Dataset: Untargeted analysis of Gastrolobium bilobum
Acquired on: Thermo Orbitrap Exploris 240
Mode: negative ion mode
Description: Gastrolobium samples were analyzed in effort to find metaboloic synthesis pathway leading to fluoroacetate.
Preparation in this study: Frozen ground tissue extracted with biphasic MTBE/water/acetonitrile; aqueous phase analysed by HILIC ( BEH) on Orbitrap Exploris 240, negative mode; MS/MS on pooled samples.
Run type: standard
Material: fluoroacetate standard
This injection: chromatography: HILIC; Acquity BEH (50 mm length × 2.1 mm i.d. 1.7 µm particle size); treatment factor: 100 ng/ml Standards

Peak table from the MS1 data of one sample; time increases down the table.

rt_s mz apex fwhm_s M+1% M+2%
11 385.2345 2.0e5 1 - -
11 455.2636 1.6e5 1 - -
11 195.0663 1.4e5 1 - -
11 135.9710 1.2e5 1 - -
11 464.3231 1.0e5 1 - -
11 426.2863 9.9e4 1 - -
11 481.3137 9.0e4 1 - -
11 313.0750 7.8e4 1 - -
11 417.2249 7.6e4 1 - -
11 311.1138 7.2e4 1 - -
11 155.0714 7.0e4 2 - -
11 255.1290 7.0e4 2 - -
11 188.9419 6.5e4 4 - -
11 271.1550 5.8e4 1 - -
11 299.1498 5.5e4 2 - -
11 258.1712 5.3e4 1 - -
11 283.1554 4.6e4 1 - -
11 403.2080 2.4e5 1 - -
11 305.1759 2.4e5 1 - -
11 417.2606 2.4e5 1 - -
11 518.2593 2.3e5 1 - -
11 377.2298 2.1e5 1 - -
11 321.1391 1.9e5 1 - -
11 351.2212 1.8e5 1 - -
11 401.2297 1.7e5 1 - -
11 442.2809 1.5e5 1 - -
11 253.1445 1.1e5 1 - -
11 318.9798 1.1e5 5 - -
11 66.0098 1.0e5 1 - -
11 394.2196 9.5e4 1 - -
11 255.1602 9.5e4 1 - -
11 487.2485 7.4e4 1 - -
11 268.0682 6.5e4 1 - -
11 391.2006 5.6e4 1 - -
11 313.2386 4.8e4 1 - -
11 257.2123 4.7e4 1 - -
11 423.1383 4.7e4 1 - -
12 337.2044 2.1e5 1 - -
12 279.1634 2.0e5 1 - -
12 422.3046 1.9e5 1 - -
12 499.1715 1.5e5 1 - -
12 434.2143 1.5e5 1 41 -
12 241.1446 1.4e5 1 - -
12 384.2757 1.3e5 1 - -
12 335.1548 1.1e5 1 - -
12 323.1898 1.0e5 1 - -
12 401.2657 1.0e5 1 - -
12 605.3570 9.3e4 1 - -
12 475.3035 8.4e4 1 - -
12 243.1237 7.7e4 1 - -
12 183.0662 6.2e4 1 - -
12 190.8425 4.7e4 1 - -
12 80.0016 3.8e4 4 - -
12 197.9632 3.5e4 1 - -
12 83.9311 3.4e4 2 - -
12 449.2797 1.5e5 1 34 -
12 406.3093 1.4e5 1 - -
12 447.1663 1.3e5 1 - -
12 443.2764 1.2e5 1 - -
12 199.0612 1.2e5 1 - -
12 434.3325 9.8e4 1 - -
12 415.3255 9.4e4 1 - -
12 285.1168 9.2e4 1 - -
12 203.1038 8.4e4 1 - -
12 316.1877 8.2e4 1 - -
12 285.1344 8.1e4 2 - -
12 361.1640 6.3e4 1 - -
12 121.0295 5.1e4 1 - -
12 407.1692 4.9e4 1 - -
12 229.1808 4.0e4 1 - -
12 157.8718 4.0e4 1 - -
12 355.2239 3.9e4 1 - -
12 299.1870 3.2e4 1 - -
12 249.9424 3.0e4 1 - -
12 492.2928 1.2e5 1 - -
12 157.9010 1.1e5 2 - -
12 167.8367 9.4e4 2 - -
12 462.3077 9.4e4 1 - -
12 641.5110 8.6e4 1 - -
12 299.1977 8.0e4 1 - -
12 311.2955 8.0e4 1 - -
12 155.8741 7.4e4 2 - -
12 227.0603 6.3e4 1 - -
12 452.2786 5.2e4 1 - -
12 359.1479 4.3e4 1 - -
12 175.9417 3.0e4 2 - -
12 407.2532 2.6e5 1 - -
12 453.2587 1.8e5 1 32 -
12 515.3702 1.6e5 1 - -
12 483.1619 1.5e5 1 - -
12 479.2976 1.3e5 1 - -
12 532.3605 1.2e5 1 - -
12 325.1294 1.1e5 1 - -
12 421.2924 1.0e5 1 - -
12 171.8315 9.4e4 1 - -
12 381.2315 7.6e4 1 - -
12 119.9470 6.9e4 1 - -
12 495.2926 6.7e4 3 - -
12 406.1806 6.3e4 1 - -
12 514.2999 6.0e4 1 - -
12 214.1821 5.3e4 1 - -
12 188.9497 4.9e4 2 - -
12 51.4784 3.8e4 1 - -
12 271.0281 3.7e4 1 - -
12 285.2070 3.1e4 2 - -
12 302.1972 1.6e5 1 - -
12 438.2809 1.1e5 1 - -
12 201.9061 6.6e4 2 - -
12 456.1431 6.2e4 1 - -
12 251.1295 6.0e4 2 - -
12 254.1763 5.7e4 2 - -
12 391.0855 5.6e4 1 - -
12 335.1827 4.0e4 2 - -
12 261.1497 4.0e4 1 - -
12 363.9723 2.6e4 1 - -
12 227.1289 2.5e5 1 - -
12 502.0903 2.1e5 1 25 -
12 303.1562 2.0e5 1 - -
12 475.0713 1.9e5 1 - -
12 477.2818 1.5e5 1 - -
12 473.0734 1.3e5 1 - -
12 333.1669 8.8e4 1 - -
12 353.2004 8.3e4 1 - -
12 297.0982 7.6e4 1 - -
12 316.1767 6.5e4 1 - -
12 464.2619 4.9e4 1 - -
12 319.1878 4.8e4 1 - -
12 328.2129 4.8e4 1 - -
12 163.9857 4.2e4 2 - -
13 500.0924 2.6e5 1 - -
13 439.1529 8.5e4 1 - -
13 418.2810 7.7e4 1 - -
13 327.0542 6.3e4 1 - -
13 53.6784 4.1e4 1 - -
13 53.9004 3.9e4 1 - -
13 336.1167 3.7e4 1 - -
13 144.9156 3.4e4 1 - -
13 313.0387 3.3e4 1 - -
13 279.0945 2.0e5 1 - -
13 435.2713 1.6e5 1 - -
13 420.2355 1.2e5 1 - -
13 240.1606 6.4e4 2 - -
13 98.0248 5.2e4 1 - -
13 321.1673 5.0e4 1 - -
13 304.1770 4.2e4 1 - -
13 182.0094 3.9e4 1 - -
13 527.2674 1.9e5 1 26 -
13 393.1969 1.2e5 1 - -
13 187.1340 9.9e4 1 - -
13 207.0775 9.4e4 1 - -
13 243.0874 8.3e4 1 - -
13 51.1430 6.7e4 1 - -
13 288.1817 4.5e4 2 - -
13 164.0717 3.8e4 1 - -
13 213.1133 1.1e5 1 - -
13 215.1652 1.0e5 2 - -
13 621.3462 9.5e4 1 44 -
13 267.1604 7.5e4 1 - -
13 544.2576 5.2e4 1 - -
13 433.2558 4.8e4 1 - -
13 512.1118 4.5e4 1 - -
13 199.1339 3.0e4 1 - -
13 319.1511 2.7e4 1 - -
13 143.9521 2.5e4 1 - -
13 332.0221 7.7e4 1 - -
13 201.1496 6.2e4 2 - -
13 242.9966 5.2e4 1 - -
13 287.1503 5.0e4 3 - -
13 221.0818 4.1e4 1 - -
13 403.2463 3.8e4 2 - -
13 271.1916 3.5e4 1 - -
13 475.2664 3.1e4 1 - -
13 425.2480 2.8e4 1 - -
13 527.1031 2.6e4 1 - -
13 299.1867 2.5e4 1 - -
13 253.1444 1.8e5 1 - -
13 449.3231 1.6e5 1 29 -
13 199.0976 1.2e5 1 - -
13 481.3133 9.7e4 1 - -
13 465.3178 9.3e4 1 - -
13 209.1546 8.2e4 1 - -
13 448.3284 5.8e4 1 - -
13 419.2231 4.6e4 1 - -
13 299.0237 4.2e4 1 - -
13 102.9568 4.0e4 1 - -
13 433.3364 3.2e4 1 - -
13 149.9689 3.1e4 1 - -
13 201.0768 2.4e4 1 - -
13 409.2531 1.8e5 1 - -
13 455.2586 1.8e5 1 30 -
13 229.9010 1.1e5 1 - -
13 159.1026 9.9e4 1 - -
13 241.1082 9.2e4 1 - -
13 197.0820 5.4e4 1 - -
13 252.0736 5.3e4 1 - -
13 257.8565 3.1e4 2 - -
13 118.0159 2.9e4 1 - -
13 438.2989 2.8e4 1 - -
13 223.0974 2.5e4 2 - -
13 138.8901 2.5e4 2 - -
14 185.0819 8.7e4 1 - -
14 270.2075 8.2e4 1 - -
14 228.9811 7.8e4 1 - -
14 308.1210 6.1e4 1 - -
14 212.9108 5.7e4 2 - -
14 257.1758 5.4e4 1 - -
14 185.9113 4.7e4 1 - -
14 445.2299 4.7e4 1 - -
14 245.1255 3.4e4 1 - -
14 162.9137 3.3e4 2 - -
14 158.9754 3.1e4 2 - -
14 391.2000 2.7e4 1 - -
14 245.1396 2.5e4 1 - -
14 115.0149 2.0e5 1 - -
14 135.8948 1.8e5 3 - -
14 243.1602 9.1e4 1 - -
14 241.1446 8.8e4 1 - -
14 424.1774 7.6e4 1 - -
14 132.9002 7.4e4 3 - -
14 198.0884 6.2e4 1 - -
14 312.8363 5.6e4 1 - -
14 565.2839 4.3e4 1 - -
14 295.1556 3.6e4 1 - -
14 282.1710 1.3e5 1 - -
14 279.1603 8.0e4 1 - -
14 137.8918 7.7e4 3 - -
14 474.2345 4.1e4 1 - -
14 245.8947 3.1e4 1 - -
14 256.1919 1.7e5 1 - -
14 255.1236 1.6e5 1 - -
14 393.1717 1.6e5 1 - -
14 410.1621 1.0e5 1 - -
14 200.9497 9.8e4 1 - -
14 366.1996 8.5e4 1 - -
14 407.1871 7.8e4 1 - -
14 154.8687 5.1e4 1 - -
14 270.9918 4.3e4 1 - -
14 425.1091 4.1e4 1 - -
14 244.8487 3.7e4 1 - -
14 171.1027 3.6e4 1 - -
14 315.1816 3.5e4 1 - -
14 156.8658 3.4e4 1 - -
14 79.0176 3.3e4 3 - -
14 173.8287 3.2e4 1 - -
14 229.1445 2.5e5 1 17 -
14 349.2094 2.3e5 1 - -
14 155.8656 2.3e5 1 - -
14 257.8192 1.5e5 1 - -
14 272.9989 1.4e5 1 - -
14 171.0663 1.0e5 1 - -
14 200.8588 6.9e4 1 - -
14 268.1917 6.1e4 1 - -
14 216.8537 5.9e4 2 - -
14 238.0720 5.7e4 1 - -
14 259.8162 5.7e4 1 - -
14 154.0146 5.1e4 2 - -
14 398.2910 4.9e4 1 - -
14 379.2193 3.0e4 1 - -
14 221.8746 3.0e4 1 - -
14 199.8050 1.8e5 1 - -
14 255.8221 1.7e5 1 - -
14 169.8340 1.6e5 2 - -
14 167.8367 1.3e5 2 - -
14 379.1561 1.3e5 1 - -
14 271.0009 1.2e5 1 - -
14 417.2107 1.1e5 1 - -
14 171.8315 9.4e4 2 - -
14 145.0871 8.6e4 1 - -
14 285.1346 8.2e4 1 - -
14 310.1636 8.2e4 1 - -
14 196.8532 6.5e4 1 - -
14 411.0934 5.5e4 1 - -
14 234.8199 5.1e4 1 - -
14 183.0133 4.3e4 1 - -
14 169.0870 4.3e4 2 - -
14 303.2037 4.0e4 1 - -
14 157.8627 3.7e4 2 - -
14 404.1972 3.7e4 1 - -
14 177.9031 3.1e4 2 - -
14 432.2169 3.0e4 1 - -
14 170.8332 2.9e4 1 - -
14 163.8973 2.9e4 1 - -
14 339.1780 2.7e5 1 14 -
14 322.1873 2.0e5 1 - -
14 305.1719 1.8e5 1 - -
14 214.9654 1.3e5 1 - -
14 276.1817 1.3e5 1 - -
14 396.1461 1.2e5 1 22 -
14 278.1528 9.1e4 1 - -
14 342.1014 8.4e4 1 - -
14 312.1588 6.5e4 1 - -
14 314.1559 2.7e4 1 - -
14 169.0506 2.7e4 1 - -
14 218.9861 2.4e4 2 - -
15 215.1288 1.7e5 1 - -
15 613.3061 8.6e4 1 - -
15 409.2233 8.1e4 1 - -
15 213.0768 8.1e4 3 - -
15 395.2042 7.3e4 1 - -
15 365.1401 5.7e4 1 - -
15 267.1238 4.8e4 1 - -
15 382.1304 4.5e4 1 - -
15 290.0883 4.3e4 1 - -
15 199.0725 3.9e4 1 - -
15 183.0662 3.4e4 3 - -
15 121.0394 3.3e4 7 - -
15 423.2388 3.1e4 1 - -
15 195.0663 2.9e4 1 - -
15 341.2697 1.5e5 1 - -
15 381.1923 8.6e4 1 - -
15 369.0648 8.0e4 1 - -
15 157.0506 6.6e4 1 - -
15 207.1389 6.4e4 0 - -
15 133.9917 6.2e4 1 - -
15 271.0823 6.0e4 1 - -
15 262.0681 4.6e4 1 - -
15 306.1923 4.2e4 1 - -
15 203.0920 3.6e4 1 - -
15 265.9119 3.5e4 2 - -
15 299.0768 3.4e4 1 - -
15 329.1613 3.3e4 1 - -
15 162.9780 2.8e4 4 - -
15 157.0870 2.4e4 1 - -
15 203.0750 2.4e4 1 - -
15 328.0859 1.6e5 1 - -
15 251.0959 1.2e5 1 - -
15 296.1482 1.2e5 1 - -
15 353.1607 1.1e5 1 - -
15 264.1373 1.1e5 1 - -
15 236.0961 6.5e4 1 - -
15 301.2131 6.2e4 1 - -
15 381.2099 6.0e4 1 - -
15 471.2583 5.9e4 1 - -
15 273.1344 5.6e4 1 - -
15 517.2635 4.9e4 1 - -
15 239.0925 4.2e4 2 - -
15 230.9969 3.2e4 1 - -
15 477.2817 2.7e4 1 - -
15 275.1500 1.9e5 1 - -
15 179.0350 1.8e5 1 - -
15 240.1606 1.3e5 1 - -
15 367.1760 1.1e5 1 - -
15 131.0714 9.4e4 1 - -
15 479.2971 8.5e4 1 - -
15 124.9840 7.5e4 1 - -
15 57.9757 3.8e4 1 - -
15 298.2025 3.5e4 1 - -
15 277.1844 2.0e5 1 - -
15 343.1400 1.9e5 1 - -
15 291.2001 1.6e5 1 - -
15 257.1394 1.5e5 1 - -
15 209.0819 1.4e5 1 - -
15 305.2158 1.0e5 1 - -
15 213.1133 9.6e4 1 - -
15 114.0309 9.2e4 1 - -
15 327.1450 8.8e4 1 - -
15 271.1552 7.0e4 1 - -
15 175.0613 5.6e4 1 - -
15 357.1558 5.1e4 1 - -
15 259.1188 5.0e4 1 - -
15 299.1865 4.3e4 1 - -
15 217.1083 4.1e4 1 - -
15 341.1610 4.1e4 1 - -
15 313.1291 3.6e4 1 - -
15 271.1186 3.4e4 1 - -
15 319.2314 3.4e4 1 - -
15 185.0456 3.3e4 2 - -
15 450.2094 2.6e4 1 - -
15 165.0192 2.4e5 1 - -
15 159.0663 2.2e5 1 - -
15 243.1238 2.1e5 1 - -
15 200.1292 2.0e5 1 - -
15 234.1095 1.2e5 1 - -
15 229.1081 1.2e5 1 - -
15 455.2649 1.1e5 1 - -
15 241.1445 1.0e5 1 - -
15 188.1045 9.7e4 1 - -
15 231.1602 7.9e4 1 - -
15 199.0976 7.9e4 1 - -
15 308.1214 6.7e4 1 - -
15 299.1135 5.7e4 1 - -
15 469.2807 5.7e4 1 - -
15 229.0717 5.0e4 1 - -
15 217.1445 4.8e4 1 - -
15 409.1905 4.7e4 1 - -
15 112.9993 4.7e4 2 - -
15 189.0406 4.6e4 1 - -
15 231.0875 4.1e4 1 - -
15 257.1031 4.0e4 1 - -
15 285.1708 3.8e4 1 - -
15 425.2187 3.5e4 1 - -
15 194.0824 3.4e4 1 - -
15 245.1031 3.3e4 1 - -
15 306.1194 3.3e4 1 - -
15 327.1084 3.0e4 1 - -
15 427.2336 2.0e5 1 26 -
15 227.0927 1.9e5 1 - -
15 385.1868 1.7e5 1 - -
15 129.0194 1.5e5 1 - -
15 186.1135 1.3e5 1 - -
